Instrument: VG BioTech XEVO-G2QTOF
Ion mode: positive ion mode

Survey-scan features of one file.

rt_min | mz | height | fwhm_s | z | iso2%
6.69 | 131.085 | 6.5e1 | 4 | - | -
6.71 | 255.209 | 5.0e2 | 4 | - | -
6.71 | 123.080 | 4.3e2 | 3 | - | -
6.71 | 125.097 | 1.4e2 | 4 | - | -
6.71 | 133.104 | 1.0e2 | 3 | - | -
6.71 | 155.086 | 1.0e2 | 3 | - | -
6.71 | 423.287 | 1.5e3 | 4 | 1 | -
6.71 | 169.086 | 8.9e2 | 4 | - | -
6.71 | 406.279 | 1.2e2 | 2 | - | -
6.71 | 145.105 | 8.3e1 | 4 | - | -
6.71 | 125.062 | 6.3e1 | 3 | - | -
6.71 | 121.102 | 3.7e1 | 4 | - | -
6.73 | 387.270 | 1.0e2 | 3 | - | -
6.87 | 471.274 | 1.2e2 | 5 | - | -
6.89 | 973.529 | 5.5e3 | 4 | 1 | -
6.89 | 469.258 | 3.9e3 | 4 | 1 | -
6.89 | 283.170 | 2.3e3 | 4 | - | -
6.89 | 169.085 | 1.6e3 | 4 | - | -
6.89 | 451.247 | 7.1e2 | 6 | - | -
6.89 | 266.164 | 2.5e2 | 2 | - | -
6.89 | 281.158 | 1.6e2 | 5 | - | -
6.89 | 263.143 | 1.1e2 | 5 | - | -
6.90 | 937.515 | 2.2e2 | 5 | - | -
6.90 | 171.081 | 1.1e2 | 6 | - | -
7.12 | 123.079 | 5.6e1 | 3 | - | -
7.22 | 415.225 | 1.9e2 | 3 | - | -
7.22 | 171.080 | 7.0e1 | 6 | - | -
7.23 | 433.234 | 3.5e2 | 2 | - | -
7.26 | 267.178 | 8.9e1 | 3 | - | -
7.27 | 437.270 | 6.4e1 | 4 | - | -
7.27 | 181.100 | 2.8e1 | 7 | - | -
7.38 | 435.250 | 6.0e2 | 4 | 1 | -
7.39 | 417.247 | 7.5e1 | 1 | - | -
7.57 | 265.157 | 1.3e2 | 2 | - | -
7.58 | 497.265 | 1.8e2 | 5 | - | -
7.59 | 497.282 | 5.6e1 | 3 | - | -
8.12 | 171.079 | 7.5e1 | 2 | - | -
10.78 | 608.262 | 4.2e2 | 1 | - | -
10.78 | 610.271 | 3.7e1 | 1 | - | -
10.78 | 519.237 | 8.7e1 | 1 | - | -
10.78 | 580.254 | 2.4e1 | 1 | - | -
10.80 | 607.256 | 1.2e3 | 3 | - | -
10.80 | 548.234 | 1.1e2 | 1 | - | -
10.80 | 609.259 | 9.6e1 | 1 | - | -
10.81 | 606.262 | 2.0e2 | 1 | - | -
10.81 | 609.245 | 8.6e1 | 2 | - | -
10.82 | 608.256 | 3.6e2 | 2 | - | -
10.82 | 519.239 | 7.8e1 | 4 | - | -
10.82 | 579.269 | 7.2e1 | 2 | - | -
10.82 | 547.238 | 1.6e2 | 3 | - | -
10.83 | 608.234 | 6.4e1 | 2 | - | -
11.01 | 124.110 | 1.6e2 | 7 | - | -
11.02 | 224.163 | 4.4e2 | 7 | - | -
11.10 | 621.272 | 9.5e3 | 3 | 1 | -
11.10 | 561.252 | 1.5e3 | 3 | - | -
11.16 | 533.266 | 1.5e3 | 6 | - | -
11.17 | 477.241 | 8.1e1 | 4 | - | -
11.17 | 473.224 | 7.9e1 | 5 | - | -
11.18 | 593.277 | 2.7e4 | 5 | 1 | 9
11.18 | 533.254 | 4.0e3 | 3 | 1 | -
11.18 | 461.235 | 6.8e2 | 3 | - | -
11.18 | 460.222 | 6.5e2 | 2 | - | -
11.18 | 459.230 | 2.3e2 | 2 | - | -
11.18 | 473.240 | 1.5e2 | 7 | - | -
11.18 | 462.229 | 1.4e2 | 3 | - | -
11.18 | 462.245 | 1.4e2 | 4 | - | -
11.19 | 592.263 | 6.6e2 | 6 | - | -
11.19 | 506.226 | 1.1e2 | 3 | - | -
11.20 | 432.197 | 7.9e1 | 3 | - | -
11.20 | 519.233 | 5.6e1 | 4 | - | -
11.34 | 224.162 | 5.1e2 | 5 | - | -
11.34 | 124.111 | 2.6e2 | 2 | - | -
11.42 | 461.209 | 5.3e1 | 4 | - | -
11.49 | 124.113 | 1.5e2 | 4 | - | -
11.53 | 224.169 | 2.0e2 | 7 | - | -
11.58 | 93.069 | 6.6e1 | 4 | - | -
11.60 | 225.167 | 6.5e1 | 4 | - | -
11.62 | 226.179 | 7.8e1 | 7 | - | -
11.70 | 224.161 | 3.3e2 | 8 | - | -
11.72 | 124.111 | 1.7e2 | 6 | - | -
11.99 | 224.168 | 2.0e2 | 9 | - | -
12.12 | 124.111 | 1.8e2 | 15 | - | -
12.15 | 224.166 | 2.7e2 | 18 | - | -
12.22 | 226.186 | 8.5e1 | 7 | - | -
12.23 | 124.107 | 5.4e1 | 12 | - | -
12.38 | 226.182 | 7.6e1 | 9 | - | -
12.46 | 124.113 | 1.8e2 | 9 | - | -
12.51 | 224.162 | 2.8e2 | 4 | - | -
12.52 | 93.068 | 4.0e1 | 4 | - | -
12.61 | 124.112 | 2.2e2 | 8 | - | -
